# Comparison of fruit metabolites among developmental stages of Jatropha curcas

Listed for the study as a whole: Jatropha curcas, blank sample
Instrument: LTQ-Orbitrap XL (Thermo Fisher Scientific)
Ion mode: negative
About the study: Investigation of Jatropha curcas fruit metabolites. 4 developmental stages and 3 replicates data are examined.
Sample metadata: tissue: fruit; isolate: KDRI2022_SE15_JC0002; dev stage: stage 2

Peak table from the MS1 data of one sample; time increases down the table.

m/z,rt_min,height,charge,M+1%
257.175,0.30,1.1e5,-,-
386.075,1.86,1.1e5,-,-
208.063,1.92,1.9e5,-,-
699.216,2.84,1.2e5,-,-
266.964,2.87,6.2e5,-,-
208.063,3.76,1.7e5,-,-
444.089,3.76,1.3e5,-,-
140.986,3.96,1.2e5,-,-
191.056,4.02,1.7e5,-,-
699.216,4.29,1.1e5,-,-
332.942,4.67,7.6e5,1,9
636.045,4.67,1.6e5,1,34
765.184,4.67,1.2e5,-,-
148.949,4.67,1.1e5,-,-
322.941,4.70,2.5e5,-,-
560.900,4.70,2.3e5,-,-
262.930,4.70,1.5e5,-,-
246.959,4.70,1.1e5,-,-
448.919,4.73,5.9e5,1,16
690.042,4.73,3.3e5,1,52
562.898,4.73,2.4e5,1,49
336.936,4.73,1.2e5,-,-
804.022,4.73,1.1e5,-,-
646.888,4.73,1.1e5,-,-
676.879,4.73,1.0e5,1,64
264.927,4.73,1.0e5,-,-
446.922,4.76,6.0e5,-,-
102.989,4.79,1.9e5,-,-
132.981,4.81,1.7e5,-,-
272.963,4.81,1.5e5,-,-
715.882,4.84,1.6e5,-,-
758.874,4.84,1.5e5,-,-
531.413,4.84,1.3e5,-,-
588.403,4.87,2.6e5,1,45
831.861,4.87,2.0e5,-,-
644.894,4.87,1.9e5,-,-
272.953,4.87,1.5e5,-,-
733.876,4.87,1.3e5,-,-
772.372,4.87,1.3e5,-,-
426.918,4.87,1.2e5,-,-
603.900,4.87,1.0e5,-,-
502.418,4.89,4.0e5,-,-
844.359,4.89,2.8e5,-,-
544.911,4.89,2.3e5,2,105
772.872,4.89,2.2e5,-,-
816.863,4.89,2.0e5,2,60
476.918,4.89,1.8e5,-,-
1016.329,4.89,1.6e5,2,163
1072.820,4.89,1.6e5,2,71
660.390,4.89,1.6e5,2,82
775.370,4.89,1.6e5,2,82
945.841,4.89,1.6e5,2,84
1035.826,4.89,1.2e5,3,106
947.340,4.89,1.1e5,-,-
816.364,4.89,1.1e5,-,-
912.180,4.89,1.1e5,-,-
1131.808,4.89,1.1e5,1,61
657.891,4.89,1.1e5,2,125
715.382,4.89,1.0e5,-,-
1116.810,4.89,1.0e5,-,-
614.899,4.92,9.8e5,-,-
615.899,4.92,8.7e5,2,45
389.936,4.92,7.4e5,-,-
728.879,4.92,5.2e5,2,50
844.859,4.92,4.9e5,2,59
617.897,4.92,4.5e5,-,-
672.389,4.92,3.2e5,-,-
786.869,4.92,3.2e5,2,90
615.399,4.92,3.0e5,-,-
702.882,4.92,2.8e5,-,-
617.397,4.92,2.1e5,-,-
846.857,4.92,2.1e5,2,65
671.889,4.92,1.8e5,-,-
900.849,4.92,1.8e5,2,110
600.901,4.92,1.6e5,-,-
842.859,4.92,1.5e5,2,80
997.166,4.92,1.5e5,1,68
961.337,4.92,1.1e5,2,107
872.855,4.92,1.1e5,2,67
616.896,4.94,6.9e5,-,-
601.901,4.94,2.5e5,2,95
960.338,4.94,2.2e5,2,103
873.854,4.94,1.8e5,2,55
658.891,4.94,1.8e5,-,-
959.173,4.94,1.7e5,1,69
618.892,4.94,1.5e5,-,-
786.370,4.94,1.5e5,-,-
845.192,4.94,1.3e5,3,93
829.362,4.94,1.2e5,-,-
989.832,4.94,1.2e5,1,53
920.511,4.94,1.1e5,3,141
944.341,4.94,1.0e5,2,135
730.878,4.97,8.7e5,2,49
588.901,4.97,8.7e5,1,55
729.879,4.97,7.7e5,2,64
672.889,4.97,5.1e5,2,92
390.934,4.97,4.5e5,-,-
958.839,4.97,4.4e5,1,87
501.419,4.97,3.5e5,-,-
843.859,4.97,3.3e5,-,-
773.372,4.97,3.0e5,2,76
558.409,4.97,3.0e5,-,-
716.381,4.97,2.4e5,2,78
701.885,4.97,2.3e5,2,43
829.862,4.97,2.2e5,2,119
959.339,4.97,2.1e5,2,184
659.891,4.97,2.1e5,-,-
544.412,4.97,2.0e5,-,-
587.405,4.97,1.9e5,-,-
503.417,4.97,1.8e5,-,-
987.835,4.97,1.8e5,2,66
645.393,4.97,1.7e5,2,97
957.840,4.97,1.6e5,2,99
815.864,4.97,1.6e5,-,-
272.953,4.97,1.4e5,-,-
540.898,4.97,1.2e5,-,-
358.944,4.97,1.2e5,-,-
1074.319,4.97,1.1e5,2,128
882.519,4.97,1.1e5,3,117
834.860,4.97,1.1e5,1,76
619.894,4.97,1.1e5,-,-
1111.812,4.97,1.1e5,1,64
1302.781,4.97,1.1e5,-,-
949.842,4.97,1.1e5,-,-
529.914,4.97,1.1e5,2,104
1001.333,4.97,1.0e5,2,81
587.905,5.00,9.8e5,-,-
558.909,5.00,7.1e5,2,52
787.869,5.00,3.9e5,2,84
276.953,5.00,3.4e5,-,-
560.907,5.00,2.6e5,1,50
244.964,5.00,2.6e5,1,25
557.909,5.00,2.3e5,-,-
874.853,5.00,2.3e5,1,40
1073.819,5.00,2.2e5,1,67
846.358,5.00,2.0e5,-,-
700.884,5.00,1.9e5,-,-
530.913,5.00,1.9e5,-,-
531.913,5.00,1.8e5,2,47
1015.829,5.00,1.7e5,-,-
832.361,5.00,1.7e5,2,71
930.844,5.00,1.6e5,1,94
759.374,5.00,1.6e5,2,137
601.402,5.00,1.5e5,-,-
806.532,5.00,1.5e5,3,73
959.506,5.00,1.4e5,3,269
886.852,5.00,1.4e5,2,138
488.420,5.00,1.3e5,-,-
486.921,5.00,1.3e5,2,92
591.899,5.00,1.3e5,-,-
644.395,5.00,1.2e5,-,-
883.518,5.00,1.2e5,3,91
114.989,5.00,1.1e5,-,-
1025.826,5.00,1.1e5,1,63
402.916,5.00,1.1e5,-,-
646.892,5.00,1.1e5,2,79
1102.814,5.00,1.0e5,-,-
946.839,5.00,1.0e5,-,-
303.911,5.02,3.8e5,-,-
417.891,5.02,2.0e5,-,-
703.882,5.02,1.9e5,-,-
543.911,5.02,1.7e5,-,-
312.902,5.02,1.5e5,-,-
531.872,5.02,1.4e5,-,-
390.940,5.02,1.4e5,-,-
516.896,5.02,1.3e5,-,-
447.923,5.08,1.5e5,-,-
289.948,5.08,1.2e5,-,-
474.937,5.11,2.2e5,-,-
429.019,5.11,1.4e5,-,-
322.940,5.11,1.4e5,-,-
588.915,5.11,1.2e5,-,-
752.020,5.11,1.0e5,-,-
750.024,5.11,1.0e5,-,-
332.942,5.13,7.2e5,1,6
520.942,5.13,2.8e5,-,-
408.960,5.13,2.0e5,-,-
636.044,5.13,1.6e5,-,-
765.184,5.13,1.4e5,-,-
638.041,5.13,1.2e5,-,-
336.936,5.13,1.0e5,-,-
394.107,5.16,9.1e5,1,19
207.059,5.16,8.0e5,1,9
568.069,5.16,6.7e5,1,25
697.210,5.16,6.4e5,1,29
875.323,5.16,6.3e5,1,35
1145.683,5.16,4.5e5,1,61
1178.427,5.16,2.8e5,1,35
1448.786,5.16,1.2e5,1,67
304.112,5.16,1.2e5,-,-
264.967,5.19,6.3e5,-,-
222.956,5.19,4.1e5,-,-
458.924,5.19,4.0e5,-,-
266.964,5.19,3.7e5,-,-
438.930,5.19,2.7e5,-,-
278.914,5.19,2.7e5,-,-
514.043,5.19,2.5e5,-,-
212.937,5.19,1.7e5,-,-
440.927,5.22,3.6e5,1,21
927.285,5.25,8.5e5,1,37
